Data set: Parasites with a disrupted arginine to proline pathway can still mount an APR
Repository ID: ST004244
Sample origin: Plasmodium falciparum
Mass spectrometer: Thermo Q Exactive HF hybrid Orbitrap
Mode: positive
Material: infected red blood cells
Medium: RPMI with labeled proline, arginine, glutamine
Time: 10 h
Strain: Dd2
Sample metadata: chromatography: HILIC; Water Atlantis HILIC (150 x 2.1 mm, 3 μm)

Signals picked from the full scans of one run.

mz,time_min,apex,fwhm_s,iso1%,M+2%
147.162,11.63,7.5e5,6,-,-
100.075,11.63,3.2e6,1,-,-
141.000,11.64,1.2e6,3,-,-
125.986,11.65,1.6e6,2,-,-
167.013,11.66,5.6e5,2,-,-
118.086,11.67,1.3e6,4,-,-
147.162,11.67,7.4e5,6,-,-
163.133,11.67,1.6e6,10,-,-
129.139,11.68,3.4e6,3,-,-
187.225,11.68,1.5e6,6,-,-
125.986,11.68,1.5e6,2,-,-
74.096,11.68,1.4e6,5,-,-
167.013,11.68,6.5e5,1,-,-
100.075,11.69,3.3e6,3,-,-
74.096,11.69,1.3e6,2,-,-
141.000,11.69,8.9e5,2,-,-
125.986,11.70,1.5e6,3,-,-
84.960,11.70,7.8e5,21,-,-
112.112,11.70,9.7e5,3,-,-
146.168,11.71,4.6e5,4,-,-
130.159,11.71,7.8e5,4,-,-
118.086,11.72,1.3e6,3,-,-
118.065,11.72,7.2e5,7,-,-
216.085,11.73,1.7e6,8,-,-
167.013,11.73,5.1e5,4,-,-
74.096,11.74,1.3e6,2,-,-
118.086,11.75,1.2e6,3,8,-
112.112,11.75,9.3e5,2,-,-
172.133,11.75,9.0e5,8,-,-
130.159,11.75,7.9e5,3,-,-
147.162,11.75,6.8e5,6,-,-
102.128,11.75,4.9e5,7,-,-
196.169,11.75,3.6e6,4,14,-
125.986,11.76,1.6e6,2,-,-
141.958,11.76,4.2e5,11,-,-
187.225,11.77,1.5e6,1,-,-
206.055,11.77,6.9e5,2,-,-
100.075,11.77,3.4e6,3,-,-
158.027,11.77,2.9e6,3,-,-
185.128,11.78,4.5e5,1,-,-
147.169,11.78,3.7e6,1,-,-
199.189,11.78,6.4e5,2,-,-
146.162,11.78,4.1e5,3,-,-
112.112,11.80,8.4e5,1,-,-
100.076,11.81,3.5e6,2,-,-
163.133,11.81,1.7e6,3,-,-
84.960,11.81,6.9e5,2,-,-
196.169,11.81,3.7e6,4,-,-
129.139,11.81,3.1e6,6,-,-
185.128,11.81,1.8e6,2,26,-
125.986,11.81,1.6e6,3,-,-
74.096,11.81,1.3e6,4,-,-
72.081,11.81,6.6e5,8,-,-
124.087,11.81,5.4e5,8,-,-
194.154,11.81,4.3e5,34,-,-
100.076,11.81,3.3e6,2,-,-
187.225,11.81,1.5e6,3,-,-
118.086,11.81,1.3e6,5,-,-
112.112,11.81,9.0e5,2,-,-
102.128,11.81,4.5e5,2,-,-
216.085,11.82,1.5e6,2,-,-
141.000,11.82,8.7e5,2,-,-
147.162,11.82,6.9e5,4,-,-
163.133,11.83,1.5e6,1,-,-
129.139,11.85,3.0e6,1,-,-
196.169,11.85,3.8e6,5,-,-
185.128,11.85,3.5e6,6,18,-
125.986,11.85,1.6e6,2,-,-
187.225,11.85,1.5e6,3,-,-
74.096,11.85,1.3e6,2,-,-
172.133,11.85,8.8e5,2,-,-
130.159,11.85,7.9e5,3,-,-
102.128,11.85,4.6e5,2,-,-
100.075,11.86,3.3e6,3,-,-
141.000,11.86,9.4e5,2,-,-
72.081,11.86,6.3e5,2,-,-
167.013,11.86,5.9e5,3,-,-
369.249,11.86,1.7e6,6,-,-
112.112,11.86,8.8e5,4,-,-
118.065,11.86,7.4e5,3,-,-
206.055,11.86,5.1e5,2,-,-
163.133,11.87,1.7e6,3,-,-
130.159,11.87,7.4e5,1,-,-
84.960,11.87,6.5e5,4,-,-
158.027,11.87,3.1e6,2,-,-
216.085,11.88,1.8e6,4,-,-
118.086,11.88,1.2e6,1,-,-
84.960,11.89,6.1e5,1,-,-
185.630,11.89,5.8e5,3,-,-
172.133,11.89,8.9e5,6,-,-
185.076,11.89,7.1e5,5,-,-
102.128,11.90,4.6e5,4,-,-
158.027,11.91,2.8e6,4,-,-
84.960,11.91,6.3e5,2,-,-
74.096,11.91,1.4e6,4,-,-
141.000,11.91,9.9e5,6,-,-
72.081,11.91,6.5e5,5,-,-
100.075,11.91,3.4e6,3,-,-
118.086,11.91,1.3e6,2,-,-
130.159,11.91,7.7e5,3,-,-
141.958,11.91,5.1e5,3,-,-
163.133,11.92,1.6e6,2,-,-
125.986,11.92,1.6e6,4,-,-
199.188,11.92,6.9e5,4,5,-
167.013,11.92,6.5e5,3,-,-
182.985,11.92,4.0e5,8,-,-
163.133,11.94,1.6e6,1,-,-
118.086,11.94,1.3e6,3,-,-
147.162,11.94,5.9e5,1,-,-
124.087,11.95,5.5e5,9,-,-
185.077,11.95,5.5e5,1,-,-
158.027,11.96,2.9e6,2,-,-
118.086,11.97,1.3e6,2,-,-
84.960,11.97,5.8e5,1,-,-
100.075,11.97,3.6e6,6,-,-
187.225,11.97,1.6e6,2,-,-
199.188,11.97,7.4e5,7,-,-
473.119,11.97,6.5e5,6,-,-
102.128,11.97,4.5e5,3,-,-
196.169,11.98,3.9e6,13,-,-
129.139,11.98,2.9e6,3,-,-
163.133,11.98,1.6e6,2,-,-
130.159,11.98,7.8e5,3,-,-
147.162,11.98,5.8e5,5,-,-
72.081,11.98,5.6e5,2,-,-
141.000,11.98,9.2e5,1,-,-
118.065,11.99,7.7e5,7,-,-
125.986,12.00,1.6e6,1,-,-
141.000,12.00,9.5e5,1,8,-
124.087,12.00,4.5e5,1,-,-
74.096,12.01,1.3e6,3,-,-
72.081,12.01,5.5e5,2,-,-
197.173,12.01,5.4e5,24,-,-
102.128,12.01,4.2e5,1,-,-
158.027,12.01,3.0e6,8,-,-
163.133,12.01,1.7e6,6,-,-
130.159,12.01,8.0e5,3,-,-
129.139,12.02,2.7e6,3,-,-
187.225,12.02,1.5e6,3,-,-
172.133,12.02,9.0e5,7,-,-
124.087,12.02,4.6e5,2,-,-
141.000,12.03,1.1e6,2,-,-
84.960,12.03,6.1e5,2,-,-
216.085,12.03,1.7e6,12,-,-
118.065,12.04,7.0e5,2,-,-
185.077,12.04,4.4e5,11,-,-
130.159,12.05,7.5e5,2,-,-
167.013,12.05,6.1e5,2,-,-
100.075,12.05,3.2e6,2,-,-
102.128,12.05,4.3e5,1,-,-
141.000,12.05,9.5e5,2,-,-
124.087,12.06,5.1e5,3,-,-
125.986,12.06,1.7e6,4,-,-
118.086,12.07,1.2e6,2,-,-
112.112,12.07,7.6e5,3,-,-
118.065,12.07,6.8e5,3,-,-
84.960,12.07,6.3e5,2,-,-
214.093,12.07,5.5e5,1,23,-
100.075,12.07,3.3e6,2,-,-
72.081,12.07,5.3e5,3,-,-
130.159,12.08,7.8e5,3,-,-
199.189,12.08,6.8e5,1,7,-
163.133,12.08,1.6e6,1,-,-
74.096,12.08,1.3e6,2,-,-
167.013,12.08,5.4e5,2,-,-
102.128,12.08,4.1e5,2,-,-
125.986,12.09,1.5e6,2,-,-
163.133,12.10,1.5e6,2,-,-
187.225,12.11,1.6e6,3,-,-
100.075,12.11,3.4e6,2,-,-
130.159,12.11,7.8e5,1,-,-
102.128,12.11,4.2e5,1,-,-
112.112,12.12,7.2e5,7,-,-
141.958,12.12,5.3e5,7,-,-
141.000,12.12,9.2e5,1,-,-
84.960,12.12,6.8e5,1,-,-
129.139,12.12,2.6e6,2,-,-
125.986,12.12,1.6e6,1,-,-
124.087,12.12,5.2e5,2,-,-
125.986,12.14,1.6e6,3,-,-
118.086,12.14,1.2e6,4,-,-
141.000,12.14,9.8e5,2,-,-
187.225,12.14,1.6e6,4,-,-
118.065,12.14,7.1e5,3,-,-
84.960,12.14,6.3e5,1,-,-
172.133,12.15,8.7e5,2,-,-
124.087,12.15,4.9e5,3,-,-
129.139,12.15,2.5e6,3,-,-
74.096,12.15,1.3e6,3,-,-
130.159,12.15,8.4e5,3,-,-
72.081,12.15,5.4e5,4,-,-
158.027,12.16,2.7e6,4,-,-
141.000,12.17,1.1e6,4,-,-
84.960,12.17,6.3e5,4,-,-
118.086,12.18,1.1e6,1,-,-
129.139,12.20,2.4e6,5,-,-
187.225,12.20,1.5e6,2,-,-
125.986,12.20,1.5e6,2,-,-
118.086,12.20,1.2e6,2,-,-
130.159,12.20,7.9e5,3,-,-
214.093,12.20,7.4e5,1,16,-
147.162,12.20,5.0e5,3,-,-
124.087,12.20,4.4e5,4,-,-
112.112,12.21,6.8e5,2,-,-
84.960,12.21,6.7e5,1,-,-
158.027,12.22,3.0e6,5,-,-
216.085,12.23,1.8e6,14,-,-
125.986,12.23,1.5e6,2,-,-
141.959,12.23,5.7e5,2,5,-
182.985,12.23,5.4e5,7,-,-
118.086,12.24,1.3e6,3,-,-
187.225,12.25,1.5e6,3,-,-
72.081,12.25,4.5e5,2,-,-
102.128,12.25,4.4e5,3,-,-
147.162,12.25,4.4e5,3,-,-
74.096,12.25,1.3e6,6,-,-
112.112,12.25,6.7e5,1,-,-
100.076,12.26,3.1e6,2,-,-
141.958,12.26,6.8e5,2,-,-
124.087,12.26,4.4e5,3,-,-
141.000,12.27,9.8e5,4,-,-
72.081,12.28,4.5e5,3,-,-
74.096,12.29,1.2e6,2,-,-
130.159,12.29,8.3e5,4,-,-
112.112,12.29,6.3e5,1,-,-
102.128,12.30,4.5e5,2,-,-
129.139,12.30,2.4e6,4,-,-
163.133,12.30,1.7e6,10,-,-
125.986,12.30,1.6e6,2,-,-
167.013,12.30,6.1e5,1,-,-
124.087,12.30,5.2e5,1,-,-
130.159,12.30,7.0e5,1,-,-
158.027,12.31,2.8e6,1,-,-
231.116,12.32,1.0e6,56,-,-
167.013,12.32,4.5e5,1,-,-
124.087,12.32,4.6e5,2,-,-
141.000,12.33,9.6e5,4,-,-
84.960,12.33,6.5e5,8,-,-
102.128,12.33,4.0e5,2,-,-
158.027,12.33,2.7e6,5,-,-
118.086,12.33,1.0e6,2,-,-
118.065,12.33,6.8e5,2,-,-
100.075,12.33,3.4e6,3,-,-
112.112,12.33,6.7e5,3,-,-
147.162,12.34,5.1e5,4,-,-
112.112,12.35,6.5e5,4,-,-
102.128,12.35,4.2e5,2,-,-
147.168,12.35,2.9e6,9,-,-
129.139,12.35,2.3e6,3,-,-
130.159,12.35,7.5e5,1,-,-
167.013,12.35,4.9e5,5,-,-
74.096,12.36,1.3e6,10,-,-
72.081,12.36,5.0e5,6,-,-
163.133,12.36,1.6e6,3,-,-
100.075,12.37,3.3e6,3,-,-
124.087,12.37,4.6e5,3,-,-
102.128,12.38,4.4e5,1,-,-
182.985,12.40,4.7e5,8,5,-
102.128,12.40,4.1e5,2,-,-
187.225,12.41,1.5e6,2,-,-
118.065,12.41,7.5e5,3,-,-
163.133,12.41,1.6e6,2,-,-
141.000,12.41,9.4e5,4,-,-
84.960,12.41,7.0e5,1,-,-
158.027,12.41,2.8e6,4,-,-
118.086,12.43,1.1e6,2,-,-
141.959,12.43,4.9e5,2,6,-
124.087,12.43,4.4e5,2,-,-
100.075,12.43,3.3e6,2,-,-
184.073,12.43,3.1e6,2,-,-
129.139,12.43,2.1e6,2,-,-
163.133,12.43,1.8e6,3,10,-
172.133,12.43,9.7e5,38,-,-
130.159,12.43,8.1e5,4,-,-
167.013,12.43,6.0e5,3,-,-
147.162,12.43,5.2e5,3,-,-
72.081,12.43,4.6e5,2,-,-
125.986,12.44,1.6e6,6,-,-
102.128,12.44,4.2e5,5,-,-
144.982,12.44,4.0e5,4,-,-
141.958,12.45,6.8e5,2,-,-
163.133,12.47,1.5e6,1,-,-
118.065,12.47,6.9e5,5,-,-
72.081,12.47,4.0e5,2,-,-
74.096,12.48,1.2e6,2,-,-
196.169,12.48,3.7e6,27,-,-
129.139,12.48,1.9e6,1,-,-
184.073,12.48,2.8e6,9,-,-
112.112,12.48,5.9e5,2,-,-
167.013,12.48,5.5e5,4,-,-
84.960,12.49,6.7e5,6,-,-
141.000,12.49,1.0e6,4,-,-
124.087,12.49,4.3e5,2,-,-
158.027,12.50,3.1e6,2,-,-
112.112,12.50,4.8e5,2,-,-
102.128,12.50,4.2e5,2,-,-
199.188,12.51,7.1e5,5,6,-
72.081,12.51,4.7e5,2,-,-
158.027,12.51,2.8e6,1,-,-
141.000,12.52,9.6e5,2,-,-
100.075,12.52,3.5e6,6,-,-
84.960,12.52,5.8e5,2,-,-
124.087,12.53,4.9e5,3,-,-
182.985,12.53,4.5e5,2,-,-
72.081,12.53,4.0e5,1,-,-
158.027,12.54,3.3e6,2,-,-
141.000,12.54,1.1e6,1,-,-
112.112,12.54,4.2e5,1,-,-
100.075,12.54,3.4e6,2,-,-
216.085,12.54,1.9e6,8,-,-
141.000,12.55,1.2e6,2,-,-
197.173,12.56,4.1e5,2,10,-
118.065,12.57,7.0e5,4,-,-
84.960,12.57,6.7e5,3,-,-
124.087,12.57,4.9e5,3,-,-
147.162,12.57,4.7e5,2,-,-
102.128,12.57,4.2e5,2,-,-
72.081,12.57,4.1e5,2,-,-
118.086,12.57,1.3e6,3,-,-
167.013,12.57,5.3e5,3,-,-
129.139,12.58,1.9e6,4,-,-
187.225,12.58,1.6e6,13,-,-
112.112,12.58,5.5e5,5,-,-
194.154,12.58,4.4e5,9,-,-
182.985,12.58,9.0e5,2,6,-
130.159,12.58,7.7e5,4,-,-
141.958,12.58,1.3e6,4,4,-
118.065,12.59,6.4e5,2,-,-
129.139,12.59,1.7e6,3,-,-
141.000,12.59,9.6e5,3,-,-
158.027,12.60,2.9e6,5,-,-
182.985,12.61,4.8e5,1,-,-
124.087,12.61,4.2e5,2,-,-
129.139,12.62,1.8e6,6,-,-
130.159,12.62,7.9e5,4,-,-
184.073,12.64,2.0e6,3,-,-
125.986,12.64,1.5e6,6,-,-
167.013,12.64,4.6e5,3,-,-
100.075,12.64,3.4e6,3,-,-
199.188,12.64,6.9e5,2,6,-
124.087,12.64,4.4e5,2,-,-
141.958,12.65,9.1e5,3,-,-
118.065,12.65,6.9e5,3,-,-
182.985,12.65,6.7e5,3,-,-
102.128,12.65,4.1e5,5,-,-
118.065,12.65,6.6e5,2,-,-
84.960,12.65,5.9e5,2,-,-
158.027,12.66,3.0e6,1,-,-
216.085,12.66,1.9e6,6,-,-
141.000,12.66,1.0e6,4,-,-
231.116,12.66,1.0e6,25,-,-
158.027,12.68,3.1e6,2,-,-
163.133,12.68,1.7e6,3,-,-
196.169,12.68,3.6e6,6,-,-
184.073,12.68,2.0e6,3,-,-
74.096,12.68,1.2e6,2,-,-
130.159,12.68,7.6e5,2,-,-
112.112,12.68,4.9e5,5,-,-
124.087,12.68,4.2e5,1,-,-
118.065,12.70,7.9e5,4,-,-
197.173,12.70,4.3e5,2,11,-
158.027,12.70,2.5e6,1,-,-
130.159,12.70,7.4e5,1,-,-
182.985,12.71,6.6e5,2,-,-
167.013,12.71,4.6e5,5,-,-
74.096,12.71,1.1e6,1,-,-
124.087,12.71,4.2e5,1,-,-
129.139,12.72,1.6e6,3,-,-
163.133,12.72,1.5e6,1,-,-
182.985,12.72,8.2e5,2,-,-
84.960,12.72,6.6e5,2,-,-
102.128,12.72,4.1e5,4,-,-
184.073,12.72,1.7e6,5,-,-
141.000,12.72,9.7e5,2,-,-
199.189,12.72,5.9e5,1,-,-
124.087,12.72,4.3e5,2,-,-
118.065,12.73,7.0e5,1,-,-
118.065,12.74,7.0e5,2,-,-
182.985,12.74,9.1e5,2,8,-
130.159,12.74,7.5e5,4,-,-
84.960,12.74,6.4e5,1,-,-
100.075,12.75,3.4e6,3,-,-
163.133,12.75,1.7e6,4,-,-
125.986,12.75,1.5e6,3,-,-
141.958,12.75,1.4e6,4,3,8
118.086,12.75,1.3e6,7,-,-
84.960,12.76,7.0e5,2,-,-
199.188,12.76,6.5e5,3,7,-
141.000,12.76,1.0e6,4,-,-
118.065,12.77,6.8e5,3,-,-
112.112,12.77,4.7e5,3,-,-
141.958,12.78,1.4e6,2,3,-
182.985,12.78,9.4e5,7,-,-
214.093,12.79,4.9e5,1,-,-
130.159,12.79,6.6e5,2,-,-
100.075,12.80,3.4e6,1,-,-
167.013,12.80,4.9e5,4,-,-
118.065,12.81,7.2e5,2,-,-
112.112,12.82,4.8e5,2,-,-
194.154,12.82,4.1e5,6,-,-
